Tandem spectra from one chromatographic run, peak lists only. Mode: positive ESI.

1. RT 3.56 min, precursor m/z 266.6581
- STRONG (>50%): 258.139, 216.097, 76.036, 243.152, 244.148, 222.183, 163.025, 168.056, 246.143
- MEDIUM (15-50%): 245.900, 235.107, 97.103, 224.926, 209.114, 144.014, 145.063, 221.162, 105.001, 115.034, 145.094, 149.060, 177.084

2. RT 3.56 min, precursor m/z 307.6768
- STRONG (>50%): 162.020, 307.680, 179.049, 219.158, 227.141, 251.125
- MEDIUM (15-50%): 220.066, 246.977, 170.117, 298.674, 130.090, 256.158, 199.118, 163.028, 162.109, 265.140, 267.152, 85.028, 95.086, 86.106, 107.091, 121.097

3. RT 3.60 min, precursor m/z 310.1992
- STRONG (>50%): 299.682, 252.130, 219.156, 200.117, 179.068, 97.103, 103.036, 220.167, 260.860, 85.098, 101.060, 125.049, 177.126, 107.070, 230.121, 205.155, 231.098, 163.112, 264.051, 275.208
- MEDIUM (15-50%): 110.068, 308.689

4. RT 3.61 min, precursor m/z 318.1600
- STRONG (>50%): 211.126, 130.053, 139.050, 85.073, 76.021, 286.162, 95.088, 156.075, 318.161, 91.053, 99.024, 144.010, 208.098, 178.104, 199.129, 295.973
- MEDIUM (15-50%): 233.060, 300.091, 284.151, 113.094, 127.049, 128.070

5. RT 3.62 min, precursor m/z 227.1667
- STRONG (>50%): 149.060
- MEDIUM (15-50%): 122.106, 127.078, 191.145, 121.071, 138.049, 93.069, 125.129, 145.099, 101.927, 209.083, 211.126, 142.990, 197.883, 188.003, 151.165, 151.106

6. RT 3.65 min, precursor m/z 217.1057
- STRONG (>50%): 217.104
- MEDIUM (15-50%): 195.074, 117.965, 181.037, 178.061, 167.037, 85.060, 169.063
- WEAK (<15%): 178.085, 178.003, 178.122

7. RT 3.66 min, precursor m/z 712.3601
- STRONG (>50%): 712.360, 184.073
- MEDIUM (15-50%): 710.327, 506.101, 207.101, 339.263, 168.038, 482.265, 323.061, 119.084, 415.183, 598.310, 347.163, 261.062, 429.193, 616.877, 653.193, 256.123, 426.984, 469.201, 605.441, 561.106

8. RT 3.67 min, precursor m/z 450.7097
- STRONG (>50%): 450.706, 230.941, 167.071
- MEDIUM (15-50%): 390.692, 104.106, 184.077, 408.036, 421.653, 255.150, 366.847, 448.313, 245.131, 276.955, 449.101, 253.103, 351.227, 420.979, 403.108, 249.175, 369.147, 433.288, 449.198

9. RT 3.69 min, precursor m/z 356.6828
- STRONG (>50%): 161.016, 237.218, 185.071, 102.054, 300.132, 235.165, 179.052, 348.680, 180.144, 243.136, 321.213, 336.078, 305.172, 279.113, 317.203, 184.073, 113.062, 279.070, 317.139, 104.102, 97.009, 157.080

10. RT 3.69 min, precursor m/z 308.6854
- STRONG (>50%): 116.017, 307.167, 293.094, 244.160, 179.051, 189.120, 83.088, 109.103, 286.195, 121.104, 220.167, 151.018, 162.119, 111.115, 98.092, 249.058, 282.197, 306.667, 185.122, 151.072, 247.089
- MEDIUM (15-50%): 173.132

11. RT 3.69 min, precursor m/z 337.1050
- STRONG (>50%): 337.101
- MEDIUM (15-50%): 95.090, 162.019, 195.972, 181.052, 101.054, 120.082, 195.101, 98.067, 179.049, 225.060, 224.944, 238.088, 335.187, 262.980, 145.098, 277.107
- WEAK (<15%): 151.091, 335.222, 258.272, 280.027, 223.099

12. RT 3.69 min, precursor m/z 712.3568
- STRONG (>50%): 184.073, 524.148, 489.174, 602.348, 523.161, 252.923, 504.126, 121.062, 349.081, 649.200, 523.029, 709.254, 710.326, 710.358, 227.105, 301.067, 162.070, 546.988, 493.078, 558.119, 626.383, 576.944

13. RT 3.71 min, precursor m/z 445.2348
- STRONG (>50%): 331.134, 445.236, 329.118
- MEDIUM (15-50%): 228.125, 270.082, 210.095, 393.278, 427.214, 332.130, 443.216, 443.282, 168.105, 330.124, 238.088, 333.128, 202.085, 344.044, 330.088
- WEAK (<15%): 135.079, 141.038, 348.264, 230.126

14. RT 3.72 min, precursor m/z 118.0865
- STRONG (>50%): 118.086
- MEDIUM (15-50%): 118.106
- WEAK (<15%): 117.801, 117.071, 118.166, 118.542

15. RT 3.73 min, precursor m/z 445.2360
- STRONG (>50%): 445.238, 331.125
- MEDIUM (15-50%): 93.078, 125.094, 140.104, 140.064, 189.117, 228.124, 270.077, 89.059, 313.127, 255.017, 99.079, 333.132, 192.075, 376.146, 221.129, 150.101, 304.075, 134.003, 332.139, 170.111

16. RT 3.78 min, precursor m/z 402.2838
- STRONG (>50%): 402.285
- WEAK (<15%): 207.161, 85.029, 248.134, 95.089, 342.320, 128.077, 307.116, 385.195, 237.092, 383.149, 393.140, 329.167, 359.249, 365.139, 86.032, 321.163, 179.070, 185.179, 217.086, 165.098, 163.147

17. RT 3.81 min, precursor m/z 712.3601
- STRONG (>50%): 712.357, 184.071, 278.181, 167.104, 253.717, 702.915, 106.114, 353.208, 104.107, 222.111, 185.076, 249.065, 424.273, 591.266
- MEDIUM (15-50%): 393.231, 435.223, 179.084, 701.429, 664.269, 174.971, 498.757, 532.157

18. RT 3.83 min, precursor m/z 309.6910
- STRONG (>50%): 162.021, 221.177, 179.045
- MEDIUM (15-50%): 144.014, 302.194, 301.174, 145.058, 181.050, 300.229, 283.190, 157.115, 164.018, 85.027, 263.241, 95.082, 163.019, 286.205, 290.215, 171.132, 267.187, 301.678, 263.122

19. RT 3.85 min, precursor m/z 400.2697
- STRONG (>50%): 400.269
- MEDIUM (15-50%): 222.014, 95.087
- WEAK (<15%): 140.022, 99.078, 341.232, 323.190, 231.128, 340.249, 193.157, 143.957, 175.139, 196.883, 303.174, 304.960, 221.135, 279.229, 271.163, 346.885, 367.201, 179.137, 291.160

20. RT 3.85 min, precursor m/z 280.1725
- STRONG (>50%): 280.176
- MEDIUM (15-50%): 99.079, 211.160, 85.028, 144.103, 163.127, 230.152, 220.164, 100.087, 133.100, 162.027, 257.173, 258.176, 149.024, 192.958, 263.147, 162.110, 242.114, 255.916, 152.063, 213.077, 240.996

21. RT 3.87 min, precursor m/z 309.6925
- STRONG (>50%): 221.175, 309.692, 162.022
- MEDIUM (15-50%): 99.082, 258.179, 300.687, 301.182, 283.191
- WEAK (<15%): 116.014, 144.011, 85.028, 179.050, 144.109, 86.032, 300.215, 219.212, 211.175, 250.167, 255.161, 187.151, 212.173, 302.140

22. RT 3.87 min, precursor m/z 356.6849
- STRONG (>50%): 184.074, 179.048
- MEDIUM (15-50%): 104.104, 350.244, 144.008, 268.163, 180.059, 162.023, 258.116, 99.078, 125.000, 116.017, 257.187, 121.066, 248.121, 101.116, 227.165, 277.216, 76.020, 227.129, 279.146, 352.234

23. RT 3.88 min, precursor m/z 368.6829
- STRONG (>50%): 184.072, 104.106
- MEDIUM (15-50%): 366.246, 129.087, 322.186, 289.186, 367.178, 236.203, 135.119, 289.017, 155.108, 105.109, 359.675, 351.249, 315.086, 171.077, 116.015, 195.063, 162.019, 317.157, 184.884, 324.148

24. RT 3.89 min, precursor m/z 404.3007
- STRONG (>50%): 404.300
- MEDIUM (15-50%): 285.204, 345.990, 361.215, 349.215
- WEAK (<15%): 145.046, 324.979, 181.119, 274.154, 225.181, 371.028, 331.194, 402.238, 299.069, 394.695, 256.085, 334.247, 230.080, 141.161, 162.019, 189.019, 352.928

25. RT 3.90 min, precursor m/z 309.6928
- STRONG (>50%): 116.015, 113.094, 156.100, 270.087, 149.133, 162.017, 101.057, 159.107, 220.166, 297.247, 300.684, 169.122, 264.966, 240.117, 268.873, 222.871, 179.047, 149.097, 211.134, 287.057, 293.206
- MEDIUM (15-50%): 205.160

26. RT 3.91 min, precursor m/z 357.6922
- STRONG (>50%): 184.073
- MEDIUM (15-50%): 179.045, 269.168, 357.697, 354.210
- WEAK (<15%): 349.694, 306.177, 353.273, 305.189, 124.998, 185.072, 187.151, 182.036, 132.072, 139.071, 147.077, 149.131, 163.075, 294.150, 306.667, 99.085, 121.104

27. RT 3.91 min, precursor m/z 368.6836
- STRONG (>50%): 368.689, 184.075, 280.165, 312.131, 170.117, 271.140, 162.019, 171.118, 104.110
- MEDIUM (15-50%): 93.073, 144.015, 350.668, 258.147, 308.218, 111.048, 141.088, 159.112, 285.147, 119.084, 189.131, 193.129, 267.213

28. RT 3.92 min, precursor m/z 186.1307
- STRONG (>50%): 163.115, 181.126
- MEDIUM (15-50%): 130.969, 143.995, 169.948, 182.125, 127.094, 169.120, 167.953, 104.054, 145.106, 163.000
- WEAK (<15%): 113.060, 109.058

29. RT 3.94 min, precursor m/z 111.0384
- STRONG (>50%): 79.021, 111.040, 97.026, 82.018, 100.012
- MEDIUM (15-50%): 100.103
- WEAK (<15%): 102.909, 91.113

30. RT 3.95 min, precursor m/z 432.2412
- STRONG (>50%): 432.238
- MEDIUM (15-50%): 184.077, 212.057, 350.214, 396.187, 387.226, 99.042, 143.092, 179.145, 215.174, 121.064, 152.033, 251.206, 149.128, 258.975, 135.116, 229.198, 113.060, 213.152, 224.175, 389.126, 159.112

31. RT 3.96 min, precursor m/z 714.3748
- STRONG (>50%): 714.378
- MEDIUM (15-50%): 184.074, 104.106
- WEAK (<15%): 656.309, 505.173, 587.400, 431.213, 325.072, 137.060, 598.714, 709.397, 175.108, 303.077, 184.104, 258.144, 618.665, 677.104, 445.124, 258.115, 337.106, 567.182, 217.162

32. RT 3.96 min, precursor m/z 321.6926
- STRONG (>50%): 99.079, 284.197, 233.179, 248.112, 183.129
- MEDIUM (15-50%): 270.174, 240.909, 117.017, 313.690, 173.117, 144.007, 127.071, 153.075, 163.027, 276.972, 85.032, 162.019, 177.171, 196.094, 257.145, 145.010, 186.928

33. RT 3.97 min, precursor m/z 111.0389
- STRONG (>50%): 106.030, 111.040, 92.025
- MEDIUM (15-50%): 99.129

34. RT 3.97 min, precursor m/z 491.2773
- STRONG (>50%): 491.281, 322.161
- MEDIUM (15-50%): 123.120, 357.149, 116.020, 163.023, 195.129, 250.916, 489.203, 387.195, 180.157, 470.821, 99.075, 295.224, 313.247, 277.210, 135.116, 445.204, 304.165, 314.246, 393.881, 97.105

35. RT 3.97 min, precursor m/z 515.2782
- STRONG (>50%): 515.279, 401.175
- MEDIUM (15-50%): 402.174, 403.176, 404.810, 421.032, 175.063, 195.115, 137.102, 154.035, 282.180, 155.049, 463.316, 107.085, 196.108, 293.199, 454.793, 513.266, 414.405, 307.224, 444.793, 401.123

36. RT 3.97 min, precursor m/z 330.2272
- STRONG (>50%): 149.059, 330.229, 104.105
- MEDIUM (15-50%): 314.260, 183.137, 225.129, 297.188, 295.185, 144.100, 272.172, 161.024, 130.046, 184.072, 296.195, 185.079, 127.114, 196.100, 261.113, 105.035, 279.140, 259.116, 297.140

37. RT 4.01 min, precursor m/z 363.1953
- STRONG (>50%): 116.018, 282.164, 162.024, 201.128, 179.049, 185.152, 101.050
- MEDIUM (15-50%): 361.241, 108.087, 211.132, 167.143, 320.149, 304.991, 348.171, 163.074, 167.107, 346.167, 251.162, 175.087

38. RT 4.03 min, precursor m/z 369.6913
- STRONG (>50%): 184.073
- MEDIUM (15-50%): 369.687, 91.056, 175.156, 361.169, 281.174, 255.122, 159.102, 280.696, 186.079, 135.112, 229.150, 286.175, 303.233, 185.073, 179.049, 188.153, 187.148, 99.078, 243.211, 335.164, 209.129

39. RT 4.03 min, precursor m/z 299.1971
- STRONG (>50%): 147.076, 130.049
- MEDIUM (15-50%): 214.082, 129.071, 133.091, 148.079, 235.159, 229.116, 101.075, 135.114, 254.122, 125.129, 241.085, 153.128, 140.072, 256.225, 282.137, 249.266, 189.136, 254.192, 257.260, 282.177

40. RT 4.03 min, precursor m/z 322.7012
- STRONG (>50%): 322.697, 162.023, 289.166, 233.182, 153.089, 271.186, 321.174, 232.163, 189.079, 287.205, 209.155, 314.211, 144.105, 160.993, 225.174, 99.079, 295.741, 305.241
- MEDIUM (15-50%): 211.944, 234.184, 251.067, 307.151

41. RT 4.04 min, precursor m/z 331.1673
- STRONG (>50%): 149.059, 233.142, 233.121, 299.087, 242.142, 123.114
- MEDIUM (15-50%): 150.065, 271.150, 83.048, 121.042, 179.102, 214.114, 247.142, 99.058, 237.166, 257.161, 267.197, 131.889, 262.145, 315.112, 331.165, 304.942

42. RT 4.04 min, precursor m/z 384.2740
- STRONG (>50%): 384.275
- MEDIUM (15-50%): 195.766, 153.092, 164.114, 342.236, 178.091, 233.194, 111.077, 119.084, 173.140, 157.090, 237.108, 186.933, 192.947, 163.168, 85.025, 282.234, 355.139, 121.097, 351.227, 382.250, 145.109

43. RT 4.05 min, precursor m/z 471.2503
- STRONG (>50%): 357.149, 471.253
- MEDIUM (15-50%): 189.034, 358.150, 179.050, 107.084, 191.030
- WEAK (<15%): 236.110, 162.024, 359.151, 469.234, 220.129, 309.059, 469.280, 144.014, 309.160, 243.146, 178.037, 427.317, 165.113, 339.141, 264.058

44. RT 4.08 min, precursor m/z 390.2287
- STRONG (>50%): 390.230, 269.212, 251.201, 388.657, 99.080, 109.100
- MEDIUM (15-50%): 122.026, 169.120, 240.108, 164.080, 283.170, 309.136, 344.250, 157.103, 173.132, 231.170, 153.134, 377.191, 93.067, 135.115, 139.111, 185.109

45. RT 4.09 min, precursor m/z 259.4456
- STRONG (>50%): 233.094, 196.066, 204.990, 149.126, 254.103, 121.101, 104.104, 182.984
- MEDIUM (15-50%): 175.110, 131.974, 184.072

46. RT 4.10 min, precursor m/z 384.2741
- STRONG (>50%): 384.276
- MEDIUM (15-50%): 382.702, 170.103, 367.266, 350.140, 277.223, 119.088, 129.062
- WEAK (<15%): 98.102, 217.162, 155.110, 307.192, 127.076, 184.077, 121.104, 220.054, 144.102, 115.119, 131.082, 205.166, 163.152, 187.148

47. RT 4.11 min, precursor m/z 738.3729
- STRONG (>50%): 184.069, 133.088, 163.122, 190.130
- MEDIUM (15-50%): 337.249, 610.288, 577.254, 676.024, 702.335, 387.187, 512.219, 171.116, 325.212, 211.097, 569.210, 185.084, 314.116, 80.957, 104.106, 212.199, 424.806, 186.067

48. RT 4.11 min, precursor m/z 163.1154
- STRONG (>50%): 163.113
- MEDIUM (15-50%): 127.089, 84.961, 79.019, 139.984, 145.104

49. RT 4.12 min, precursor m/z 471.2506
- STRONG (>50%): 471.253
- MEDIUM (15-50%): 357.147, 179.052, 358.148, 251.133, 455.226
- WEAK (<15%): 181.101, 97.059, 360.950, 139.073, 189.163, 162.024, 98.029, 379.055, 130.049, 179.149, 191.030, 258.198, 275.201, 427.140, 171.942, 271.995

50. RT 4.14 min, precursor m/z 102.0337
- STRONG (>50%): 88.022, 79.017, 91.030

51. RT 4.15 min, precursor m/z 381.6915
- STRONG (>50%): 241.098, 173.132, 163.157, 157.049, 293.170, 104.106, 293.679, 121.105, 161.059, 237.120, 124.998, 360.255, 92.059, 107.089, 117.090, 175.068, 161.135, 284.167, 152.060, 225.179, 197.128, 251.099

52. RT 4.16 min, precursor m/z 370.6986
- STRONG (>50%): 253.193, 213.161
- MEDIUM (15-50%): 254.196, 271.204, 351.161, 211.145, 197.131, 353.167, 214.162, 183.113, 202.116, 159.116, 184.072, 171.118, 147.110, 227.138, 167.086, 212.151, 295.098, 117.066, 120.086, 109.113

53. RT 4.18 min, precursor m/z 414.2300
- STRONG (>50%): 414.232, 300.123, 132.011
- MEDIUM (15-50%): 254.116, 145.104, 165.129, 389.750, 142.048, 377.230, 367.666, 144.088, 251.070, 351.257, 237.154, 302.121, 133.102, 255.118, 311.195, 80.981, 142.935, 159.032, 273.216

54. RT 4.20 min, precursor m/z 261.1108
- STRONG (>50%): 261.112
- MEDIUM (15-50%): 197.120, 212.118
- WEAK (<15%): 161.024, 111.082, 171.999

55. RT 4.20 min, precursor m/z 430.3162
- STRONG (>50%): 430.316
- WEAK (<15%): 428.300, 216.179, 145.050, 341.317, 117.071, 414.236, 97.065, 377.242, 359.259, 135.114, 301.074, 305.245, 146.047, 227.130, 243.117, 413.128, 169.122, 349.222, 144.101, 142.945, 117.013

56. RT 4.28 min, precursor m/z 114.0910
- STRONG (>50%): 114.092
- MEDIUM (15-50%): 92.925

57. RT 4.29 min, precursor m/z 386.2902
- STRONG (>50%): 386.290
- MEDIUM (15-50%): 384.266
- WEAK (<15%): 189.119, 378.467, 120.032, 135.075, 345.114, 249.156, 103.039, 162.019, 292.220, 163.145, 384.716, 253.138, 309.205, 300.901, 133.098, 179.049, 165.129, 284.258, 276.093, 225.111

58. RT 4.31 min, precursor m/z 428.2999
- STRONG (>50%): 428.301
- MEDIUM (15-50%): 309.909, 361.309, 145.048, 207.167, 95.088, 377.234, 157.095, 189.164, 249.184, 114.096, 163.150, 107.066, 192.084, 380.132, 144.102, 383.204, 168.051, 312.195, 209.117, 196.002, 194.974

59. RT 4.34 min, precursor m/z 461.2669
- STRONG (>50%): 461.265, 426.241, 191.189, 355.195, 173.130, 221.135, 425.289
- MEDIUM (15-50%): 207.095, 219.209, 155.101, 175.115, 340.212, 171.116, 231.143, 133.097, 372.872, 247.207, 347.181, 104.921, 290.919, 409.230, 93.071

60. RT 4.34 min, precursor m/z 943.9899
- STRONG (>50%): 943.996
- MEDIUM (15-50%): 347.178, 470.192, 207.064, 228.064, 384.972, 331.125, 899.559, 561.157, 612.214, 791.148, 177.115, 252.092, 614.139, 671.189, 255.210, 375.861, 587.164, 627.214, 791.288, 936.078, 131.069

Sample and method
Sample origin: Homo sapiens
Mass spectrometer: maXis
Treatment: personal products before study
Material: skin swab, Armpit
Method: C18 positive ESI, maXis Q-TOF
Clinical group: healthy
Time: week 0.5
Study: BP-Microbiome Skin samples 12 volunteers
